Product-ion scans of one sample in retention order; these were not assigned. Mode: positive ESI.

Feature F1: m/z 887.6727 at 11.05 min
# mz	RelativeIntensity
226.9507	26
256.9681	11
265.9636	14
294.9389	19
315.1586	9
329.1736	9
341.0641	10
355.0412	10
455.3126	100
456.2585	9
456.3173	30
477.2798	9
583.8781	10
639.4940	9
844.0012	9
883.5246	12
883.6133	9
885.6712	18

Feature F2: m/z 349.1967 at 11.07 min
# mz	RelativeIntensity
105.0668	60
107.9680	56
170.9624	71
175.0761	76
212.1646	79
246.0113	70
260.8187	60
264.2453	100
307.1780	71
307.2582	59
341.3761	70
347.1395	95
347.1678	81

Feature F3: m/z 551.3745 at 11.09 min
# mz	RelativeIntensity
112.0516	19
203.1745	19
271.1429	17
275.0486	36
304.1002	21
345.2211	20
351.1384	17
355.2174	22
355.7388	17
481.2625	100
482.2625	28
503.2586	20
503.3043	19
519.2753	26
534.5625	32
538.8619	20
549.1491	19
549.3331	25

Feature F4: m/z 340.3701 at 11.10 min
# mz	RelativeIntensity
103.0396	63
117.1090	100
130.1230	86
135.1138	77
164.8123	77
165.0116	77
191.0893	77
195.1701	77
203.0667	100
224.2331	84
239.2745	74
261.8546	63
272.9673	96
298.8394	70
323.3163	96
338.2811	82

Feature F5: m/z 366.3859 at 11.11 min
# mz	RelativeIntensity
109.1039	42
114.0909	78
123.1177	61
128.1127	42
129.9868	41
184.8921	45
210.1238	41
243.0436	39
257.2265	40
262.8406	43
265.1356	49
266.2512	46
298.8669	40
310.1353	42
310.2053	39
331.3323	56
349.3465	100
350.3477	50

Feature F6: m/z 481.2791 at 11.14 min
# mz	RelativeIntensity
149.0292	21
177.1115	18
254.1499	21
271.1556	17
276.1646	18
283.6904	18
402.2311	20
411.1982	21
419.2208	20
433.3255	32
438.1803	22
439.1470	22
441.2966	100
474.3108	18
474.8006	19
479.1281	22
479.2996	31
479.3597	18

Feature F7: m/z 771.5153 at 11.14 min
# mz	RelativeIntensity
129.9878	23
146.9840	23
158.9610	33
184.0706	29
216.9289	22
226.9501	100
227.9602	22
362.9245	37
430.9133	61
430.9475	25
431.9120	33
455.3235	21
498.8978	63
566.8905	41
767.5397	31
768.6058	26
769.4633	21
769.5999	34

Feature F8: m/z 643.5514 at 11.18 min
# mz	RelativeIntensity
216.9223	20
226.9480	32
249.1890	17
306.9727	20
339.2941	17
374.8905	18
377.1782	17
417.1628	21
442.3094	17
465.2006	19
498.9078	20
511.9094	39
603.5686	18
639.4147	37
640.4091	100
641.3408	19
641.4120	68
641.4897	27

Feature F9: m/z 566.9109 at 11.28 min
# mz	RelativeIntensity
156.0659	21
158.9676	33
162.0093	22
172.1191	20
197.0753	23
211.1454	23
226.9509	100
274.2566	20
294.9307	30
362.9268	72
430.9120	64
432.9192	20
495.2692	21
499.3153	19
530.3277	22
563.4657	46
565.3257	31
565.3676	42

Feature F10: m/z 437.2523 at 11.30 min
# mz	RelativeIntensity
133.0839	40
150.0241	62
156.9820	53
158.9849	43
191.0147	46
197.9730	39
207.1320	40
228.1252	53
300.0920	43
315.0838	59
315.3028	45
317.8124	44
320.8628	44
327.2338	52
406.3431	53
425.4883	45
434.3073	43
435.2132	100

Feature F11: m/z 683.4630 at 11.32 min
# mz	RelativeIntensity
158.9684	70
268.9655	75
274.8771	69
306.1540	71
408.3756	64
445.7636	86
541.4928	64
572.3737	64
597.3157	85
613.3882	85
614.5663	72
651.4373	67
663.8399	65
672.2574	67
680.4210	65
681.3796	85
681.4271	100
681.4894	99

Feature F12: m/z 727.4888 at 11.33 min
# mz	RelativeIntensity
115.0769	69
123.1177	72
277.0352	69
286.1792	58
291.2362	60
319.1337	62
378.9652	76
556.8732	61
561.9739	62
590.1442	64
643.5300	87
655.3531	68
658.6473	88
685.4257	100
725.4517	80
725.5807	85
725.6978	62
725.8425	78

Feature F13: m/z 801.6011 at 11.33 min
# mz	RelativeIntensity
120.9901	37
136.1124	39
158.9614	55
226.9516	100
239.9581	38
265.9642	43
409.7678	50
441.2918	35
442.3176	39
459.2613	38
460.9278	43
533.1504	40
595.8706	38
614.7242	37
753.4027	37
798.1714	41
798.4807	35
799.4831	84

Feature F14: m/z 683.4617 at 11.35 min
# mz	RelativeIntensity
158.9651	42
236.9902	43
266.9658	49
292.2419	41
337.1987	47
368.3933	42
403.2736	39
433.3549	39
457.1979	42
457.2745	42
497.0695	42
548.9578	44
597.3379	45
613.3271	100
619.9340	42
668.6102	39
681.4387	91
681.5015	46

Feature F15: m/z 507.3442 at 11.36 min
# mz	RelativeIntensity
213.0872	31
227.2100	35
257.1498	40
260.0740	30
265.9622	65
271.1395	32
354.9023	33
373.2972	30
381.3041	34
437.0570	32
437.2388	100
438.2431	45
441.2874	46
441.7611	35
442.3049	56
469.3340	95
471.2745	34
505.3154	49

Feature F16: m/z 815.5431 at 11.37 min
# mz	RelativeIntensity
111.1184	61
129.9878	66
184.0734	69
226.9536	69
243.9374	59
268.9586	64
349.1723	65
362.9263	58
407.0776	70
408.9503	63
455.3065	58
463.2153	57
478.2880	58
746.8035	57
747.9619	58
811.5453	63
811.7795	100
813.6694	73

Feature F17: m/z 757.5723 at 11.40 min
# mz	RelativeIntensity
132.9855	51
158.9627	53
162.8439	58
170.0923	61
184.0726	64
197.9706	55
200.9517	57
209.0380	89
226.9474	97
312.2691	61
359.1616	55
362.9282	58
446.1418	49
487.4209	54
643.5250	50
648.8756	51
753.5807	53
755.4626	100

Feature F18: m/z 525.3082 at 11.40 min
# mz	RelativeIntensity
191.1498	31
253.0699	36
264.2747	35
270.2983	31
298.6778	40
310.1913	34
336.2716	37
399.2686	32
455.3256	46
455.3793	35
456.3057	45
494.2881	33
507.5344	31
509.4680	31
522.5984	100
523.2208	31
523.2713	46
523.5934	34

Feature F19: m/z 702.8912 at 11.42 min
# mz	RelativeIntensity
165.1420	14
185.9568	17
226.9509	100
259.0741	15
264.2650	67
265.2707	15
266.2848	23
282.2744	21
428.9392	13
430.9131	82
445.1213	23
498.8987	25
520.5043	28
522.5230	15
564.4717	16
637.4178	13
682.5594	50
683.5627	28

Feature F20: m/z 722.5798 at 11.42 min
# mz	RelativeIntensity
158.9652	64
158.9853	68
215.1426	76
217.1021	64
226.9549	96
407.2548	66
430.9152	58
449.0672	62
540.9124	57
569.3132	64
573.3549	60
589.4824	57
631.5597	57
678.6692	58
686.3927	66
702.4770	68
719.9908	59
720.4897	100

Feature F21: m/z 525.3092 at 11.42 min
# mz	RelativeIntensity
129.9880	35
184.8887	34
248.1944	35
256.2619	78
265.9733	40
268.2970	100
350.1996	33
351.8695	34
390.9838	38
402.2677	38
424.6894	39
451.2325	39
455.4728	41
522.3071	58
522.3606	66
522.5966	51
523.2606	47
523.2905	48

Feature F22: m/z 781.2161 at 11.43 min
# mz	RelativeIntensity
184.0715	48
215.0434	38
225.0741	36
227.0662	39
257.0926	36
265.9625	40
281.0554	67
299.0706	38
333.1996	46
355.0698	46
356.0737	62
357.0706	50
371.1002	91
372.0991	100
475.0354	41
504.1026	46
532.0165	36
643.5260	66

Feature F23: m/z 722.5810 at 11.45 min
# mz	RelativeIntensity
161.9286	67
165.0907	63
169.1413	71
184.0709	72
185.0814	63
209.1214	57
222.0843	78
226.9453	100
257.2296	59
291.2327	63
295.8684	57
333.9516	61
385.9919	57
447.9023	71
448.9110	61
481.2822	65
589.4764	67
719.5931	71

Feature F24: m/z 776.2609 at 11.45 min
# mz	RelativeIntensity
207.0332	15
223.0632	22
225.0451	18
266.9982	21
281.0483	22
297.0840	24
299.0611	26
341.0162	18
355.0705	46
356.0688	31
359.0278	32
371.1007	100
372.0999	36
373.0960	15
429.0911	18
445.1164	43
503.1047	15
504.1074	25

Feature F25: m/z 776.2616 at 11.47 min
# mz	RelativeIntensity
223.0640	48
225.0391	33
266.9986	44
281.0499	50
285.0064	34
298.0800	39
299.0626	100
355.0688	94
356.0752	34
359.0376	68
371.1025	92
372.1027	45
373.1020	41
429.0861	33
445.1163	55
741.1926	34
772.4915	50
774.5020	33

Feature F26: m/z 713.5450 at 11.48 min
# mz	RelativeIntensity
129.9835	14
158.9615	16
226.9585	15
232.9133	14
236.2040	15
260.8866	14
280.2034	16
372.1683	16
441.2474	14
625.5048	16
631.2999	14
643.5350	17
644.5280	36
645.5208	16
646.1625	14
648.3541	14
711.3736	18
711.4312	100

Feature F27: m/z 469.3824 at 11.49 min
# mz	RelativeIntensity
101.9821	30
125.1058	33
129.0054	37
199.9827	32
219.0323	32
226.9480	44
227.0692	37
250.0754	36
265.9628	100
283.1817	30
311.1803	31
329.9862	30
336.9360	31
381.2927	30
403.1460	31
427.2104	35
467.2220	30
467.2668	43

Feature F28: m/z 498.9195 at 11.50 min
# mz	RelativeIntensity
142.8768	11
158.9618	15
226.9510	100
227.9605	12
238.9453	9
261.1662	9
333.1197	9
361.1174	10
362.9262	20
365.9423	10
430.9167	15
455.3208	23
456.3194	13
463.2759	10
478.4758	12
496.2983	10
496.4402	9
497.2381	13

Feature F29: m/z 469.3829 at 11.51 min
# mz	RelativeIntensity
129.9869	21
142.0644	15
172.1115	11
180.7921	14
227.1198	11
265.9595	100
266.9651	11
268.9684	11
305.1624	11
318.9770	13
399.1686	12
402.6541	14
466.0498	11
467.1017	12
467.2283	13
467.2595	26
467.2856	17
467.5456	12

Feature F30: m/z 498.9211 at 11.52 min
# mz	RelativeIntensity
141.9317	8
158.9623	13
160.9679	8
175.0122	8
199.1056	8
226.9511	100
233.0792	17
275.1143	7
320.7917	9
362.9233	16
399.2481	9
428.2837	8
430.9038	9
455.3164	8
456.3083	16
463.7677	8
497.2502	10
497.3258	7

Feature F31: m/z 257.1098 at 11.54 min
# mz	RelativeIntensity
153.0684	37
156.8749	42
167.0956	44
168.0923	36
170.0661	39
170.1232	49
177.1221	36
195.1309	44
199.0635	62
214.1192	47
224.1017	54
239.1500	100
246.8919	39
255.0604	33
255.1909	50

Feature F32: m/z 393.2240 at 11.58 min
# mz	RelativeIntensity
158.9650	67
163.0927	59
174.9209	56
267.2193	63
307.0770	75
324.8919	49
337.0087	59
368.1870	80
377.1701	56
391.0936	52
391.1968	100
391.2864	51

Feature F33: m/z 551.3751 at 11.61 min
# mz	RelativeIntensity
122.0966	64
131.0837	57
158.9703	100
161.1298	54
170.1002	70
177.1093	63
215.9869	62
243.9410	52
255.9361	66
455.2438	57
478.2847	55
481.2698	71
490.4611	57
506.4284	76
515.8016	67
516.8459	53
549.1546	56
549.3431	59

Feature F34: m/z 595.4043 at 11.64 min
# mz	RelativeIntensity
172.0908	31
213.1017	37
214.1194	36
287.1559	35
292.9770	32
305.0931	31
320.8704	32
355.0635	34
490.7998	32
525.2851	100
529.3123	31
547.2763	30
571.7787	30
576.3882	32
592.4400	36
592.4855	55
593.3068	35
593.5901	37

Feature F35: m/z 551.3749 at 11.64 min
# mz	RelativeIntensity
121.0645	48
157.0770	47
170.0922	50
199.0524	44
199.1703	50
215.0899	42
313.1713	47
351.1606	46
355.1948	45
370.1825	47
404.9613	48
465.2570	50
467.1461	43
481.2603	100
497.2513	43
548.3193	52
549.3320	68
549.3664	68

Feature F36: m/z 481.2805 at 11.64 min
# mz	RelativeIntensity
111.8705	15
231.0829	14
261.1339	18
280.9529	17
283.1715	15
300.9961	16
304.9611	17
345.3910	18
376.3940	16
411.2269	16
412.9999	16
440.2655	16
441.2553	16
441.2947	100
442.3008	27
462.7961	15
479.1590	30
479.2373	24

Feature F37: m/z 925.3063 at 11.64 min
# mz	RelativeIntensity
225.0431	25
226.9538	33
281.0518	34
287.0004	18
297.0794	21
299.0605	21
341.0190	39
342.0209	20
355.0718	100
356.0705	33
357.0695	32
359.0240	45
371.1018	84
372.1060	39
429.0927	24
445.1195	48
446.1174	55
922.0037	60

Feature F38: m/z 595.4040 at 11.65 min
# mz	RelativeIntensity
121.0644	54
199.0955	52
226.9503	68
256.9685	48
315.1795	47
341.2475	47
347.1641	50
377.1777	47
389.9966	50
393.9393	59
443.7242	49
459.9176	61
525.2925	100
526.2744	52
526.3116	71
547.2714	50
592.3747	82
593.3653	65

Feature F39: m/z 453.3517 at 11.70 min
# mz	RelativeIntensity
171.0272	6
180.1638	6
187.0362	100
188.0378	7
218.9286	5
275.3119	6
287.7624	6
301.0955	6
316.9757	5
348.3916	5
361.8577	5
372.9966	6
385.2760	6
404.9043	6
411.3204	13
451.2128	11
451.2640	12
451.7639	6

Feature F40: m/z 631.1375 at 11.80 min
# mz	RelativeIntensity
148.0788	33
158.9675	50
171.2228	35
226.9493	100
247.2049	29
262.2539	27
273.2204	31
362.9230	71
393.0793	28
400.1913	29
430.9143	83
469.3676	30
492.9045	29
515.3177	35
559.4488	27
623.8784	46
627.3607	28
627.3950	32

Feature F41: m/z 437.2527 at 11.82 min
# mz	RelativeIntensity
200.9769	94
223.1291	61
226.8113	77
243.9438	68
259.0867	82
260.8510	77
298.9703	59
300.9891	71
304.9889	89
306.2200	79
320.8703	71
354.1269	65
369.2223	64
387.3924	80
390.3780	100
392.9293	74
392.9648	86
435.1998	74

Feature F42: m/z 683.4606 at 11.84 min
# mz	RelativeIntensity
165.0140	19
225.0440	24
226.9521	18
256.9743	22
270.9723	17
284.9984	21
297.0740	20
362.9188	23
499.1206	22
547.4716	19
613.3412	31
614.3372	21
615.4953	100
616.4944	49
617.3754	18
681.3641	26
681.5140	25
681.6052	27

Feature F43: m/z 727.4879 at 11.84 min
# mz	RelativeIntensity
129.9890	61
226.9447	93
272.0968	49
284.9451	57
404.9491	51
461.9190	60
498.8895	49
529.0237	49
577.3771	55
594.9187	52
595.3846	55
614.2996	50
663.4704	49
685.4177	58
723.8441	64
725.4183	100
725.4857	52
725.5394	59

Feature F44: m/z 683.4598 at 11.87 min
# mz	RelativeIntensity
151.0473	10
231.1468	8
261.2437	10
352.8073	8
355.0738	17
371.1000	31
372.1020	10
373.0813	11
386.2506	8
476.3247	10
493.4090	8
571.7322	8
615.4977	100
616.4968	29
668.3851	9
680.6267	8
681.4193	10
681.7215	11

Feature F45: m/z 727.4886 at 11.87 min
# mz	RelativeIntensity
127.0405	44
158.9629	80
184.0763	41
275.1612	45
332.1259	48
352.2619	44
391.9054	41
404.3497	43
445.3696	50
453.1326	42
474.9334	46
550.3254	40
557.8651	40
592.9031	46
661.4918	46
662.6113	42
685.4243	100
725.4205	52

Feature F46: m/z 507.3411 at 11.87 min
# mz	RelativeIntensity
103.0397	58
140.0470	57
171.0590	52
226.1112	61
270.1548	67
283.1787	53
289.1726	54
413.0128	55
433.7410	57
437.2310	100
438.2274	61
441.2797	67
460.2155	65
496.3078	73
504.3326	73
505.2631	53
505.4308	79
505.7828	63

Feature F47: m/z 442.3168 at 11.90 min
# mz	RelativeIntensity
137.0613	81
177.1094	75
192.0479	73
199.0669	85
215.0525	90
231.0773	86
273.0566	100
275.1251	83
309.1242	73
317.0799	75
322.9307	98
379.3146	90
382.1640	76
401.2595	76
403.2186	80
420.1391	75
439.2208	98
440.2665	93

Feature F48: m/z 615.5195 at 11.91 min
# mz	RelativeIntensity
101.8917	18
131.0722	17
226.9523	20
227.1981	28
282.0555	16
286.0177	23
294.2930	16
309.0956	15
331.6543	17
358.0666	25
434.3206	18
482.3611	16
494.0581	16
605.5496	16
612.1875	40
612.3855	28
612.9400	16
613.3433	100

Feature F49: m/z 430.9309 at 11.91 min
# mz	RelativeIntensity
129.9857	7
151.0716	6
158.9632	18
165.0938	12
172.1169	8
224.1348	7
226.9520	100
227.9535	7
261.1340	8
273.2139	6
297.0674	7
347.1311	7
361.0379	6
423.8492	6
429.1696	7
429.2776	6
429.3191	21
429.3694	10

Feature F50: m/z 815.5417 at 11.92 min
# mz	RelativeIntensity
158.9669	46
160.9782	38
174.9947	29
184.0699	60
194.1182	33
226.9543	100
265.2648	46
267.0276	32
270.9758	53
308.8963	34
362.9305	31
396.9226	38
409.1520	29
474.9963	31
479.2245	30
796.6884	30
812.5563	44
813.5060	34

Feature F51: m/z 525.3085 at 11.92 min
# mz	RelativeIntensity
156.0415	44
160.9000	52
202.9930	41
265.9589	47
313.8426	49
317.1254	50
320.9561	44
455.2619	100
457.3173	40
488.3305	40
490.8221	48
496.3381	42
517.4472	41
520.3067	46
522.3145	53
523.2186	40
523.2830	75
523.5987	41

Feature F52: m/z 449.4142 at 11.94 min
# mz	RelativeIntensity
107.9682	48
205.0762	61
210.1211	55
243.9510	64
275.1776	45
303.1021	56
313.0011	62
373.2016	49
381.2958	100
382.2975	44
385.1447	52
393.2075	49
409.9857	52
446.3691	45
446.7896	100
447.1555	43
447.2184	82
447.2700	51

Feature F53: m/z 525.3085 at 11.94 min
# mz	RelativeIntensity
121.0865	65
129.0552	77
129.9880	64
142.1572	60
165.0935	73
173.0789	71
211.1461	60
216.9176	64
226.9542	61
283.1819	61
412.9398	73
453.1662	69
455.3133	61
467.2547	64
522.5974	100
523.2680	63
523.3048	66
523.6021	89

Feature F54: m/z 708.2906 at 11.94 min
# mz	RelativeIntensity
226.9495	10
333.0370	9
639.4212	14
641.5050	10
642.5206	21
643.5224	11
651.2078	41
652.2093	17
653.2005	18
654.1971	11
667.2377	100
667.3204	10
668.2404	52
669.2364	54
670.2390	16
671.2112	11
671.2594	9
706.4913	12

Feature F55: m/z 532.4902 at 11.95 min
# mz	RelativeIntensity
107.0441	39
133.0866	35
155.1011	36
158.9670	38
167.0728	33
217.1023	35
226.9520	56
247.0894	44
289.2198	33
303.8924	37
332.1584	33
366.1329	33
394.9041	43
449.3205	39
500.3044	39
529.3205	100
529.8123	80
529.8577	48

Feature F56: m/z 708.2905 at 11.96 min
# mz	RelativeIntensity
226.9571	7
265.9605	7
299.0222	7
301.0240	7
333.0858	7
343.0543	7
373.2574	6
415.1000	8
461.0682	9
651.2106	24
653.2043	18
654.2034	7
664.9838	7
667.2374	100
668.2397	26
669.2267	41
670.2371	24
671.2181	11

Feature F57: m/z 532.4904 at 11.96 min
# mz	RelativeIntensity
107.0502	63
155.0193	63
199.1761	67
276.0428	63
318.7857	67
342.1342	66
382.8560	71
395.8850	64
409.1843	65
443.4106	70
473.2421	72
475.4085	69
487.3025	65
529.3138	100
530.2651	71
530.3472	78
530.4135	93
530.4484	84

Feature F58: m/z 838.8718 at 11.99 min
# mz	RelativeIntensity
158.9650	24
173.0891	13
181.0999	11
184.0839	12
226.9509	100
252.9273	12
291.2767	19
362.9249	16
386.0503	12
430.9149	35
430.9464	13
566.8951	27
672.4633	13
702.8696	32
727.5903	12
771.4877	22
805.7936	13
835.4852	12

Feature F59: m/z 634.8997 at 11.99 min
# mz	RelativeIntensity
129.9878	20
158.9623	63
168.9601	17
226.9519	100
230.1250	20
268.2975	18
296.2208	18
335.8409	18
362.9258	96
430.9126	85
433.9057	20
442.7692	18
569.3084	31
610.0958	18
614.6286	29
631.3890	22
633.3591	29
633.3876	24

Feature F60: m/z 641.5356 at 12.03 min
# mz	RelativeIntensity
145.1229	7
180.1292	6
180.9017	5
231.0916	6
304.9641	6
311.2919	9
345.1353	6
357.2293	6
393.1982	7
449.2011	7
474.1415	6
481.3032	6
529.8104	6
550.0248	7
638.3962	6
639.3398	7
639.4055	100
639.9052	6

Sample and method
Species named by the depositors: Homo sapiens
Instrument: maXis
Preparation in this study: Samples extracted with ethyl acetate or methanol; analysed by LC-MS/MS on a maXis qTOF instrument.
Extract: ethyl acetate
Clinical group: cystic fibrosis
Dataset: Lung cysticFibrosis tandemMS
MassIVE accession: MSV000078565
